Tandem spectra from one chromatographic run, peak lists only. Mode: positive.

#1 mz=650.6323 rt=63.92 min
# mass/charge	Intensity
143.1279	6.2
145.0713	7.6
147.1223	5.4
155.1349	6.7
157.0945	7.4
159.1764	6.8
161.1687	8.1
169.1114	13.1
171.1387	7.7
173.1495	6.5
183.1217	9.0
185.1514	8.5
187.0570	4.9
197.1647	9.0
199.1481	9.6
201.2107	5.7
209.1264	8.5
211.1550	5.9
213.1706	8.7
225.1895	7.1
227.2356	4.9
249.2621	7.0
267.2991	12.7
341.2917	79.8
367.3264	11.7
384.3841	15.3
632.6949	100.0
633.6706	10.7

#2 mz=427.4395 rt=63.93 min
# mass/charge	Intensity
99.1329	18.2
139.0384	19.2
162.9620	19.6
164.1989	26.0
168.1920	18.5
187.0530	21.0
191.2076	19.2
200.1541	27.6
215.2511	19.3
216.1840	24.7
228.2613	30.7
230.2546	55.2
231.2055	23.1
245.3006	43.5
259.2538	39.2
266.2912	19.0
271.3069	42.4
273.3172	59.4
285.3352	20.8
286.2701	79.8
300.3664	67.7
301.3175	82.6
314.3700	76.3
315.3156	100.0
328.2691	56.7
343.4120	71.1
371.4193	37.4
407.4124	90.8

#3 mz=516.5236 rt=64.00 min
# mass/charge	Intensity
177.1417	6.8
298.0233	27.1
329.1932	43.1
498.6795	73.3
499.7698	100.0

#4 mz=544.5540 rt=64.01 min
# mass/charge	Intensity
149.0026	29.0
162.9146	34.4
223.9522	27.0
227.1247	100.0
313.1888	49.1
322.0218	64.6
416.6994	36.9
423.4148	47.7
433.4715	56.4
506.6193	28.7
516.5150	32.6
526.4555	87.5
536.2587	50.2

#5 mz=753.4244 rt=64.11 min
# mass/charge	Intensity
339.9932	16.8
361.3506	29.2
364.2952	4.6
379.3813	100.0
392.2241	10.3
393.2447	3.5
694.5924	4.5
734.6462	3.7
735.8545	11.9
736.4609	29.1

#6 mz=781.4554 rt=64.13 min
# mass/charge	Intensity
206.1379	27.4
265.2023	22.9
393.4811	15.8
438.3723	11.5
460.4053	36.9
511.9300	42.0
525.4084	46.4
601.8107	100.0
603.7635	64.3
619.7769	50.4
655.6362	36.4
669.7054	38.3
673.8145	19.7
709.7397	60.9
738.6106	17.5
745.8623	26.3
763.7266	45.1
764.9257	60.7
765.7805	31.8

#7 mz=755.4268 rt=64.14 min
# mass/charge	Intensity
154.1757	5.0
279.3188	4.1
340.1149	13.1
340.9542	11.5
342.0212	11.8
362.4114	21.5
379.4200	100.0
380.4631	39.5
381.4368	85.9
415.2820	3.1
573.4237	3.2
614.5694	5.0
695.8123	15.0
696.6304	18.2
697.5784	36.6
699.7407	3.4
712.6113	9.6
713.9409	3.9
736.7947	3.7
737.6113	28.1
738.4705	90.0

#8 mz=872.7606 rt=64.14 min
# mass/charge	Intensity
184.0728	100.0
185.0765	16.6
186.0774	4.3
634.6475	11.1

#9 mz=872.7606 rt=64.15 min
# mass/charge	Intensity
184.0077	5.9
256.9419	3.1
274.9532	5.8
311.3406	13.4
366.2592	3.9
503.5413	4.7
506.4521	5.7
565.7251	3.0
597.5833	18.3
598.5540	100.0
599.6136	10.1
616.7126	5.2
638.6259	3.7
651.7079	3.8
678.6012	5.5
723.5413	7.9
731.8409	6.4
749.5664	4.9
775.8817	3.0
785.3873	4.0
793.4752	4.3
810.0638	5.4
814.6478	3.4
837.8260	3.2
853.9364	9.1
854.8676	5.6

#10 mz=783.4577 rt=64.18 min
# mass/charge	Intensity
184.1271	5.1
185.0826	10.7
295.3391	3.4
414.2361	3.6
503.4532	4.1
599.9673	4.3
600.5917	11.7
603.7980	56.2
604.4038	8.5
605.7166	7.4
620.8690	7.5
621.8429	6.6
630.4355	4.7
685.5879	5.6
711.9094	3.8
724.5443	100.0
725.3113	6.5
748.0259	8.5
752.4951	4.0
764.7250	6.2
765.7202	6.6

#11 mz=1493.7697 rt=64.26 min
# mass/charge	Intensity
311.1733	3.3
337.2265	3.0
597.4814	31.6
623.4895	24.3
853.2659	6.6
871.4972	100.0
872.4847	3.0
873.5686	4.4
879.6199	6.8
895.6221	6.1
896.8878	8.2
897.5289	95.3
921.5421	4.1

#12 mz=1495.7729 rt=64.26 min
# mass/charge	Intensity
91.0545	4.1
95.0853	3.7
105.0697	5.4
119.0851	4.0
121.1014	4.4
133.1020	4.2
184.0701	4.8
195.0049	3.6
253.2573	3.4
256.9587	11.2
274.9683	100.0
275.9723	8.1
293.9928	3.2
311.2566	12.7
312.2607	4.2
337.2691	5.2
598.4927	8.5
599.4810	3.9
623.4984	5.5
624.5018	7.1
707.1500	3.4
817.7009	3.2
885.3155	4.8
1107.5221	3.2
1179.3225	3.4
1263.0565	4.7
1268.9252	3.5
1297.6519	17.3

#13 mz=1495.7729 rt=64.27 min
# mass/charge	Intensity
337.3750	3.9
597.5183	22.7
598.6134	15.3
599.6207	4.7
623.5425	17.0
624.5441	24.2
853.6023	5.2
854.5327	4.2
871.4764	75.8
872.5103	83.5
873.5309	23.5
879.6072	3.5
880.4618	6.2
897.5052	76.9
898.4677	100.0
899.4821	24.8
921.4807	4.4

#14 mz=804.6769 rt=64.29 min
# mass/charge	Intensity
183.9812	100.0
464.1993	4.7
538.4340	7.2
651.6062	27.8
663.8267	3.6
706.6597	5.9
745.5237	9.5
777.5461	3.3
786.7352	8.0

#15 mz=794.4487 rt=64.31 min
# mass/charge	Intensity
184.0720	6.1
252.2679	10.7
264.2675	100.0
282.2775	12.4
614.6235	3.2
616.6410	3.2
653.5381	4.2

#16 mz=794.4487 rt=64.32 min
# mass/charge	Intensity
252.1758	4.8
264.2830	69.2
579.5642	3.5
614.6033	100.0
616.8054	23.1
627.9441	3.7
632.6818	34.2
674.7969	3.9
699.1851	4.9
764.7090	10.4
777.5474	5.5

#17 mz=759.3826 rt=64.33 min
# mass/charge	Intensity
132.9718	5.7
184.0726	62.2
244.9045	5.1
277.7750	5.3
367.3224	5.6
390.4245	5.6
402.7025	6.0
424.4244	9.3
589.1434	5.2
592.8394	5.5
759.3824	100.0

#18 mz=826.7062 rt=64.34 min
# mass/charge	Intensity
264.9882	7.4
269.2689	6.6
381.2393	8.8
414.4830	6.6
427.9051	16.9
621.7079	13.6
630.7040	12.6
644.4615	25.1
646.6302	100.0
662.6393	4.4
664.6230	36.9
666.8740	6.8
673.6791	21.4
767.7147	30.6
772.3998	3.4
780.5818	30.9
791.6118	4.6
807.9081	13.4
808.7584	47.4
809.9987	22.2

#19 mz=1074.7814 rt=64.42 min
# mass/charge	Intensity
415.2853	5.6
420.2674	7.1
446.4560	6.1
448.2844	11.9
468.2547	7.5
498.3459	5.3
535.3926	7.6
546.4742	7.3
550.3878	100.0
568.5576	6.4
594.7764	5.6
690.5504	12.5
718.8812	10.3
724.5742	8.7
746.6219	52.7
747.2242	6.5
749.5706	5.6
764.5219	93.3
790.7819	21.7
793.5613	7.2
818.4711	15.9
882.8113	5.0
891.7090	15.9
957.9441	15.5
986.8171	7.9
1015.6781	14.2
1032.1034	18.8
1056.9232	43.9

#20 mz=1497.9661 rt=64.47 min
# mass/charge	Intensity
597.5345	8.8
598.5524	8.1
599.6190	35.0
600.5747	26.5
601.6493	6.5
623.5392	26.0
624.5819	19.4
625.6172	23.6
847.6475	10.0
848.6453	7.2
871.4639	30.9
872.5312	58.8
873.5933	100.0
874.4719	93.9
875.6323	28.2
880.6000	10.0
882.6747	6.3
897.4863	64.5
898.4849	75.0
899.4879	95.9
900.4996	39.9
901.5627	8.3
923.7168	10.3
924.6372	5.0
925.8818	5.7
1454.2124	4.8
1479.1510	4.8
1480.2084	13.2

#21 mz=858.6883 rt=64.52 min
# mass/charge	Intensity
183.9893	100.0
185.9971	5.9
207.9565	12.3
402.4041	3.2
442.3798	6.1
480.0866	4.5
519.5789	3.1
530.4052	6.4
594.6090	15.3
606.6952	5.0
619.1405	4.3
651.7094	28.1
673.6144	65.3
676.1632	3.9
691.6145	3.2
705.7070	4.8
747.3657	8.1
760.6201	29.7
761.5560	9.3
771.5129	75.5
795.9918	11.7
798.4745	11.6
799.3232	3.4
803.3999	92.7
815.7682	4.9
839.7551	12.1
840.8630	11.6

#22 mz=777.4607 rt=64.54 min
# mass/charge	Intensity
371.0464	100.0

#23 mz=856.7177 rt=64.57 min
# mass/charge	Intensity
184.0027	64.7
404.1819	12.3
513.2936	11.5
673.5858	10.8
715.6111	7.0
733.7114	7.2
769.6387	100.0
796.5377	18.1
797.6594	41.7
798.5952	8.3
804.8379	6.0
810.6975	14.8
813.5745	7.4
814.4644	9.6
823.4675	8.0
837.8285	10.1
838.7169	22.6
842.4783	10.4

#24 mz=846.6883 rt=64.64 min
# mass/charge	Intensity
183.9543	100.0
356.2541	5.3
562.5559	3.3
592.4832	3.8
593.2848	4.9
595.2855	3.9
608.5396	4.9
648.6385	3.1
675.6763	6.3
703.9414	4.7
749.4663	3.2
763.5554	3.2
846.6866	78.5

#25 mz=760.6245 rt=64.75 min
# mass/charge	Intensity
184.0085	100.0
185.0050	13.6
364.2545	10.3
365.2763	5.5
369.3314	19.8
370.3391	21.4
392.2930	83.8
393.2898	74.1
398.4234	3.6
448.4095	3.7
449.3924	4.6
743.6534	28.9

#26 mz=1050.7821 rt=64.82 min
# mass/charge	Intensity
329.2085	10.6
386.4149	14.6
415.4938	11.3
424.2859	6.8
430.3344	11.7
443.3401	9.2
446.3160	6.0
473.4112	35.5
526.2948	100.0
545.1797	18.1
581.4122	6.4
590.4327	10.8
630.6592	7.4
631.6743	30.7
667.6921	10.1
746.5558	29.1
764.5948	57.7
766.5831	73.3
798.8983	27.8
949.6787	13.9
951.7197	17.5
992.0054	10.9
994.8621	22.4
1006.6910	23.7
1015.9994	7.2
1023.1555	6.2
1033.0710	35.5
1033.7996	9.6

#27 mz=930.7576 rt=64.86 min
# mass/charge	Intensity
330.1135	8.8
352.3755	5.6
367.4212	6.6
508.3017	6.0
515.4918	7.8
562.4191	5.9
573.8888	11.4
621.7402	11.0
716.9498	15.4
745.3422	7.2
750.5939	7.6
781.8531	11.3
787.6226	13.2
807.6699	7.9
832.9471	6.3
841.8870	9.9
843.6559	18.1
847.9548	9.3
850.5880	7.3
859.7644	15.2
861.0973	8.8
869.0355	5.9
870.3982	25.7
886.3473	12.7
889.8785	10.2
912.4418	100.0
913.2117	17.4
913.8740	11.7

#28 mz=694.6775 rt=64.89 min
# mass/charge	Intensity
253.2038	4.7
297.3612	13.9
323.2777	13.0
385.3022	4.7
412.4630	21.3
437.4210	5.0
438.3927	22.6
443.1438	5.8
451.5097	5.7
456.4894	5.0
508.5788	8.0
549.8660	5.3
570.5745	5.6
579.6921	20.5
603.7513	5.4
618.6667	15.5
621.6718	92.5
622.6664	5.0
631.6411	13.8
634.6359	7.5
636.5724	51.0
637.3682	7.6
649.6379	41.3
658.7520	7.1
659.9352	17.7
676.7087	79.4
677.6558	100.0
678.5864	9.2

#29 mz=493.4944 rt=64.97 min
# mass/charge	Intensity
420.5177	17.1
440.4917	100.0

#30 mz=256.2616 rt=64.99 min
# mass/charge	Intensity
102.0868	20.8
238.0748	100.0

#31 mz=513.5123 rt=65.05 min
# mass/charge	Intensity
131.0853	6.3
151.0581	3.9
289.2707	5.0
345.2299	8.3
359.2519	12.2
481.2974	7.8
495.4834	100.0
509.2894	5.6
511.3968	8.0

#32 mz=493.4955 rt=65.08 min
# mass/charge	Intensity
401.4490	4.2
419.4244	17.2
439.5127	100.0
448.3460	4.8

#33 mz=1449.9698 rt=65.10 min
# mass/charge	Intensity
575.5632	19.5
576.5893	47.4
578.5579	47.1
598.5356	30.5
599.4442	41.0
804.4429	20.6
824.4585	50.4
825.5336	23.1
847.5872	22.2
848.5576	28.9
849.4600	62.4
850.6522	31.0
851.4961	64.8
852.5427	96.6
871.3252	29.4
872.5250	100.0
873.2662	43.3
874.3711	54.3
875.4868	25.8
876.4226	29.5
877.5200	22.9
882.6044	25.4
900.9628	23.4
901.6589	36.7
902.6842	24.7
1406.9003	18.8
1430.9824	20.7
1432.0768	63.5

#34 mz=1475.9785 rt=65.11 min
# mass/charge	Intensity
575.5763	18.4
576.5601	52.0
577.5897	18.2
578.7257	16.4
598.5825	28.7
599.5838	22.1
600.7224	15.5
602.7131	14.4
603.7274	14.8
625.6516	16.2
848.4747	18.4
849.6335	35.5
850.6321	78.6
851.5656	54.4
852.4607	31.3
872.0156	34.4
872.6741	43.4
873.5667	68.2
874.5688	60.9
875.7065	41.7
876.5791	43.0
877.4857	27.0
878.6282	52.3
898.5399	56.2
899.5619	100.0
900.5476	55.7
901.7042	32.4
1457.9781	21.6

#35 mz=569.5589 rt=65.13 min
# mass/charge	Intensity
152.9753	17.4
170.0941	19.5
187.0328	21.7
191.0654	23.0
195.0214	12.1
207.0079	5.0
316.9707	7.9
332.1922	15.9
352.3577	8.7
377.3031	18.6
382.2922	18.4
443.3895	6.0
447.1140	18.4
457.8304	19.4
471.5280	18.6
497.5129	21.3
511.2666	24.0
527.4774	5.7
528.6638	34.1
541.5691	5.1
552.1398	100.0

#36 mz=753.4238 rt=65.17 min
# mass/charge	Intensity
340.0481	18.2
361.3549	45.2
362.3707	7.2
364.2930	18.0
365.2996	14.3
379.3866	100.0
389.3609	8.5
390.3553	5.8
392.3205	46.1
393.3300	32.0
479.6667	3.5
480.5746	6.5
481.5399	3.8
612.5540	9.4
651.6581	3.3
655.6453	8.4
694.6040	24.1
707.7400	5.1
708.6775	10.8
709.6935	3.8
710.7219	7.2
734.8540	6.5
735.7017	34.0
736.4612	32.0

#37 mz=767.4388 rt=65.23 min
# mass/charge	Intensity
214.0799	56.0
264.1360	39.8
347.2460	36.4
355.2169	53.4
357.3660	17.5
454.4923	100.0
513.4213	64.0
538.5746	9.5
627.3810	18.6
696.8436	38.2
738.9010	47.7
749.0461	24.3

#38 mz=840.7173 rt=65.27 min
# mass/charge	Intensity
269.2552	14.5
283.2694	7.9
297.3220	6.7
311.1846	4.8
341.4127	5.4
369.3922	4.6
395.4070	23.3
397.3729	5.7
455.4684	10.8
553.7194	13.7
567.5083	9.9
581.5809	18.6
633.7218	5.3
647.6664	6.4
655.6221	100.0
678.8302	18.0
679.8566	5.1
699.7097	6.9
742.6326	4.9
753.3636	8.0
777.8137	61.5
781.6016	14.0
795.1282	5.1
795.7295	10.4
798.8479	6.5
822.2078	11.6
822.8591	81.7
823.9861	6.0

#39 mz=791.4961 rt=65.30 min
# mass/charge	Intensity
264.2848	29.4
367.2126	4.3
536.2861	4.8
539.5162	3.7
600.7369	5.5
612.6555	100.0
614.7904	12.5
630.6903	27.6
651.6674	16.9
702.6521	3.6
718.6696	3.1
736.4760	3.8
762.5205	6.5

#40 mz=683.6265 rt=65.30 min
# mass/charge	Intensity
241.1561	6.0
256.2293	4.1
269.2357	7.9
284.2266	5.2
293.2265	3.1
297.3168	5.8
298.2544	3.9
311.2590	15.0
341.0352	11.5
355.2303	15.7
383.4301	5.7
385.4736	3.6
410.4113	4.9
423.4655	3.5
429.1900	100.0
451.5117	5.8
452.4418	8.2
508.6877	3.5
522.6843	5.7
578.6198	5.9
620.7331	4.6
625.7113	5.5
638.1111	11.7
651.5382	5.8
665.6026	42.5
666.6121	62.5
667.5327	3.2

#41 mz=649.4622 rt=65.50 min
# mass/charge	Intensity
339.3948	3.5
348.2053	7.8
363.3128	7.0
385.2712	3.5
386.3506	9.1
387.3541	6.2
441.3221	31.3
442.3407	100.0
443.3255	84.3
592.4804	12.5
593.4465	50.7

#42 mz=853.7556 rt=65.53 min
# mass/charge	Intensity
257.1155	5.6
387.3584	3.7
512.4502	5.6
530.1572	3.7
556.6019	5.8
584.2830	3.6
597.4255	8.5
601.6166	5.9
629.8728	4.1
645.3800	6.6
647.3921	8.3
660.8873	4.6
661.8591	6.8
672.8971	17.9
673.7666	100.0
674.7230	7.9
675.7006	6.7
690.9429	4.4
691.8124	41.2
731.8945	5.3
755.8005	7.8
792.0564	5.2
797.4307	7.5
810.8672	18.6
835.8105	12.8
837.0177	6.4
838.9702	13.2
853.7531	99.5

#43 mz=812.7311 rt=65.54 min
# mass/charge	Intensity
120.9657	11.3
124.9992	4.0
184.0727	100.0
185.0762	15.7
186.0766	3.6
207.9973	55.7
265.2706	4.1
423.3797	3.2
605.5490	12.6
627.5310	7.4
753.3521	4.0
754.3564	71.4

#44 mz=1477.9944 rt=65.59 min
# mass/charge	Intensity
600.6428	35.3
603.6301	40.7
604.7081	33.8
653.7003	40.2
723.7490	46.0
731.7906	24.9
784.6718	35.0
810.8518	27.6
826.8198	36.2
841.5786	32.6
843.2249	28.9
850.8049	24.7
852.4412	24.7
854.8740	22.6
874.4513	94.8
875.7156	51.2
876.6062	25.4
877.6957	25.2
878.6470	100.0
900.4712	41.1
901.5342	57.1
902.6587	34.1
903.5602	24.7
905.8367	49.8
1092.9778	41.2
1355.1152	39.1
1448.3386	22.7
1459.2446	75.8

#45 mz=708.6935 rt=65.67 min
# mass/charge	Intensity
264.2682	3.3
439.2027	6.2
495.2639	93.0
551.3270	100.0
607.3887	51.5
663.4443	5.4

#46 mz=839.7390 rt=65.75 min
# mass/charge	Intensity
184.0238	13.3
207.9669	36.3
240.0845	25.7
431.3602	23.5
443.4143	72.2
451.3575	27.6
498.3607	26.7
500.5261	11.5
647.3743	22.2
653.6245	42.2
659.6228	100.0
661.4750	40.4
671.8719	14.9
677.7910	17.8
701.4631	27.8
703.8677	13.2
715.6792	22.2
741.8813	32.5
742.8457	22.1
751.9203	17.9
781.7350	76.1
789.5641	39.7
792.5287	30.9
794.7363	11.6
803.7965	22.9
804.8951	15.2
821.8362	90.9
823.1786	17.2

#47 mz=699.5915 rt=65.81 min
# mass/charge	Intensity
357.2747	47.2
375.3410	21.9
429.3184	100.0
681.6040	50.6
682.6112	4.2

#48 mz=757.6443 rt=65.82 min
# mass/charge	Intensity
281.0585	10.5
390.1237	5.7
391.1827	6.4
392.3321	4.0
429.1893	9.4
503.0415	13.9
505.4435	4.0
574.4706	6.5
616.6621	3.5
697.5345	9.9
698.5889	42.0
699.6360	100.0
712.2153	6.3
739.7826	33.7
740.5709	18.2
741.2172	3.2

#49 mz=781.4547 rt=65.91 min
# mass/charge	Intensity
340.0324	16.9
389.4195	35.6
407.4116	100.0
762.9875	3.1
764.3904	35.4

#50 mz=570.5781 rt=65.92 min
# mass/charge	Intensity
185.0706	10.4
214.2532	16.2
218.9815	9.2
242.1542	9.7
255.1978	13.1
277.0716	20.0
298.0536	12.7
312.2344	9.4
325.6954	15.3
337.1997	13.1
359.2965	22.3
396.4675	22.7
410.4909	38.0
421.3197	9.5
424.4876	83.3
444.4745	9.1
445.6631	17.7
453.3828	9.6
457.3737	13.6
461.4629	73.6
462.3809	17.2
515.3782	12.5
526.5286	26.1
533.5731	15.5
535.4959	22.0
536.3796	9.7
553.5970	66.2
554.4967	100.0

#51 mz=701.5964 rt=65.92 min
# mass/charge	Intensity
357.2651	14.6
358.2748	28.8
359.2938	36.1
375.3459	5.4
376.3743	8.0
377.2841	8.6
385.3661	3.2
387.3867	4.0
429.2393	16.7
430.3259	47.0
431.2823	71.1
432.1990	3.4
507.5319	10.7
682.6822	5.5
683.6605	100.0
684.6653	6.6
685.7352	7.5
701.6016	81.9

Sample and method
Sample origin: Mus musculus
Acquired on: LTQ Orbitrap Velos
Strain: C57BL/6J
Time: 6 days
Extract: MPLEx chloroform/methanol, lipid phase
Method: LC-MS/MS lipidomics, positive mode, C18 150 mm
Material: brain cortex
Treatment: mock (PBS)
Study: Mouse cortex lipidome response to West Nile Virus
